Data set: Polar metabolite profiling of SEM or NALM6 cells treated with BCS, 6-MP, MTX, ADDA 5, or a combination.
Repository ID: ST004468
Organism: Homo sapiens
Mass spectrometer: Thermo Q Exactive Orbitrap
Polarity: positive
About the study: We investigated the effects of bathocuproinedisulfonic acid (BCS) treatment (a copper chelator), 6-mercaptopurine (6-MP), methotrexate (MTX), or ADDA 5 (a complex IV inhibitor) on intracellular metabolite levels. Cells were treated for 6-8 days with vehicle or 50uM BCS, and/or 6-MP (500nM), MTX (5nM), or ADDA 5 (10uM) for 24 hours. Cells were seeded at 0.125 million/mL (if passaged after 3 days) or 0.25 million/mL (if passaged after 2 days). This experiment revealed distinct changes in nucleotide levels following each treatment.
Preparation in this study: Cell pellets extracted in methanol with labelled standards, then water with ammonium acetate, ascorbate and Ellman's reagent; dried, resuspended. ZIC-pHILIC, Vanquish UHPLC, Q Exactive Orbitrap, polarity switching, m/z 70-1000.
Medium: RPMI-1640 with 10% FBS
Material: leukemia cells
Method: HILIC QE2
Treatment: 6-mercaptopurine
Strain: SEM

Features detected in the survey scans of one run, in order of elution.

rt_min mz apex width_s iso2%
7.74 194.045 1.3e5 32 -
7.74 227.183 1.3e5 35 -
7.74 184.006 1.1e5 19 -
7.74 217.071 1.1e5 9 -
7.77 258.061 1.1e6 25 -
7.77 171.040 5.6e5 63 -
7.77 580.068 3.5e5 24 -
7.77 329.048 3.2e5 19 -
7.77 240.050 3.0e5 40 -
7.77 663.453 2.3e5 110 -
7.77 202.119 2.1e5 35 -
7.77 198.076 1.8e5 40 -
7.77 138.076 1.3e5 10 -
7.77 308.037 1.2e5 12 -
7.77 202.054 1.0e5 12 -
7.79 289.055 9.5e5 24 -
7.79 225.072 7.1e5 35 -
7.79 252.108 6.6e5 66 -
7.79 760.583 5.6e5 46 -
7.79 261.060 4.3e5 38 -
7.79 148.097 2.5e5 19 -
7.79 209.049 2.3e5 38 -
7.79 786.599 2.0e5 47 -
7.79 257.027 2.0e5 13 -
7.79 384.103 1.8e5 59 -
7.79 270.102 1.8e5 69 -
7.79 186.040 1.8e5 37 -
7.79 789.618 1.8e5 48 -
7.79 433.330 1.6e5 65 -
7.79 160.133 1.3e5 13 -
7.79 553.124 1.2e5 25 -
7.79 680.478 1.2e5 34 -
7.82 291.118 3.0e5 84 -
7.82 343.075 1.6e5 37 -
7.82 319.020 1.5e5 38 -
7.82 135.077 1.2e5 19 -
7.82 246.108 1.2e5 15 -
7.82 590.100 1.1e5 7 -
7.84 290.087 6.5e5 51 -
7.84 246.001 3.6e5 31 -
7.84 415.156 2.5e5 15 -
7.84 334.053 1.8e5 12 -
7.84 332.060 1.3e5 12 -
7.84 568.086 1.2e5 26 -
7.84 297.101 1.2e5 7 -
7.87 231.061 2.1e5 22 -
7.87 110.024 2.1e5 32 -
7.87 761.586 1.8e5 72 -
7.87 132.102 1.6e5 28 -
7.87 215.103 1.5e5 15 -
7.87 352.087 1.5e5 25 -
7.87 234.061 1.2e5 29 -
7.89 104.071 1.1e6 69 -
7.89 162.040 7.7e5 38 -
7.89 319.113 5.1e5 28 -
7.89 400.098 4.8e5 13 -
7.89 150.128 2.3e5 163 -
7.89 406.097 1.7e5 25 -
7.92 242.066 7.1e5 26 -
7.92 327.103 6.0e5 31 -
7.92 236.014 3.1e5 31 -
7.92 349.087 1.7e5 24 -
7.92 194.118 1.7e5 35 -
7.92 255.097 1.6e5 19 -
7.92 381.091 1.5e5 13 -
7.92 172.024 1.4e5 18 -
7.92 367.134 1.3e5 29 -
7.92 118.050 1.1e5 10 -
7.94 144.066 1.1e6 31 -
7.94 89.035 7.5e5 18 -
7.94 285.107 1.8e5 10 -
7.94 318.129 1.7e5 10 -
7.94 401.068 1.5e5 18 -
7.94 306.101 1.3e5 15 -
7.94 219.057 1.2e5 13 -
7.94 204.050 1.2e5 19 -
7.94 452.103 1.1e5 10 -
7.94 445.977 1.1e5 15 -
7.96 277.089 3.4e5 15 -
7.96 379.087 3.1e5 19 -
7.96 663.069 2.9e5 13 -
7.96 404.101 1.9e5 34 -
7.96 413.064 1.7e5 32 -
7.96 296.072 1.7e5 19 -
7.96 334.076 1.6e5 35 -
7.96 174.059 1.3e5 29 -
7.96 143.056 1.1e5 13 -
7.99 236.076 1.1e6 22 -
7.99 433.091 5.8e5 25 -
7.99 360.112 1.6e5 21 -
7.99 396.085 1.1e5 19 -
8.01 173.092 6.4e5 31 -
8.01 370.074 2.5e5 18 -
8.01 146.081 2.4e5 25 -
8.01 339.081 1.7e5 21 -
8.01 159.051 1.3e5 16 -
8.01 388.134 1.0e5 13 -
8.04 403.097 8.2e5 44 -
8.04 188.055 4.6e5 29 -
8.04 323.041 4.3e5 16 -
